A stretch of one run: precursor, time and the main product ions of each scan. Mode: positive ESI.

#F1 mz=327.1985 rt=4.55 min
137.135 (12)
149.062 (27)
166.080 (14)
170.918 (20)
171.041 (13)
173.094 (19)
187.038 (25)
215.058 (10)
217.085 (21)
243.046 (12)
243.102 (100)
244.113 (32)
248.937 (24)
271.133 (10)

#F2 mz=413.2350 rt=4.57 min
129.068 (8)
135.042 (15)
142.076 (21)
143.082 (12)
157.100 (25)
189.055 (22)
201.090 (9)
203.067 (25)
215.069 (11)
229.085 (100)
230.088 (17)
311.164 (9)
329.173 (21)
413.230 (31)

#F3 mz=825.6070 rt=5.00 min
109.099 (2)
125.059 (3)
138.145 (3)
153.054 (100)
181.080 (3)
191.180 (5)
221.118 (3)
233.008 (3)
249.149 (3)
259.240 (4)
261.259 (4)
413.260 (3)
413.306 (42)
414.312 (11)

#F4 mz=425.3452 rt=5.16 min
81.070 (21)
93.056 (15)
93.068 (21)
97.064 (18)
97.103 (20)
109.101 (35)
121.100 (34)
123.116 (18)
137.060 (27)
147.117 (39)
162.146 (21)
163.149 (25)
175.149 (17)
425.344 (100)

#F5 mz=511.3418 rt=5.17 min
137.131 (6)
147.117 (10)
153.960 (8)
183.037 (5)
190.958 (6)
225.140 (7)
251.089 (100)
252.095 (14)
254.286 (6)
470.232 (5)

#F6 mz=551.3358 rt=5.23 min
73.029 (9)
119.868 (7)
147.114 (6)
217.129 (6)
249.069 (69)
305.075 (6)
305.129 (62)
306.133 (6)
361.194 (100)
362.198 (16)
417.254 (57)
418.256 (6)
473.317 (77)
474.318 (22)

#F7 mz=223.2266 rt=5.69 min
80.056 (24)
81.069 (10)
94.075 (10)
103.056 (9)
107.086 (10)
108.088 (11)
109.102 (17)
110.104 (17)
134.082 (9)
149.134 (29)
150.137 (100)
172.962 (13)
206.202 (20)
207.203 (11)

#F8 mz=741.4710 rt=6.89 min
251.044 (13)
327.077 (19)
383.142 (24)
384.149 (10)
439.204 (47)
440.207 (13)
495.270 (100)
496.272 (24)
551.332 (44)
552.331 (11)
607.394 (67)
608.399 (18)
663.457 (100)
664.456 (23)

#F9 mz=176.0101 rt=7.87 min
76.999 (5)
77.988 (4)
86.005 (21)
86.994 (11)
95.010 (100)
96.001 (11)
104.016 (44)
107.002 (4)
108.996 (3)
109.988 (3)
116.007 (24)
125.013 (24)
137.006 (3)
146.010 (11)

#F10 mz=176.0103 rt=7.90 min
77.001 (6)
77.990 (3)
86.004 (26)
86.993 (6)
95.010 (100)
96.001 (12)
97.010 (2)
104.015 (50)
107.001 (3)
109.987 (3)
116.008 (33)
117.001 (2)
125.011 (10)
146.011 (8)

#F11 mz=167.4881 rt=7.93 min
87.018 (15)
92.993 (42)
100.002 (76)
101.008 (22)
101.999 (100)
102.973 (15)
103.000 (18)
108.016 (65)
109.006 (79)
111.003 (28)
120.980 (16)
152.952 (15)
157.957 (16)
158.945 (31)

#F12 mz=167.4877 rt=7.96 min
87.019 (13)
91.987 (17)
93.001 (15)
96.024 (11)
100.002 (60)
100.999 (15)
101.999 (100)
102.997 (13)
108.018 (58)
111.003 (22)
129.014 (8)
137.014 (17)
151.993 (12)
155.955 (10)

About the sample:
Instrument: Maxis II HD Bruker q-TOF
Run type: standard
Material: (E)-3-(3-hydroxy-4-methoxyphenyl)prop-2-enoic acid
Project: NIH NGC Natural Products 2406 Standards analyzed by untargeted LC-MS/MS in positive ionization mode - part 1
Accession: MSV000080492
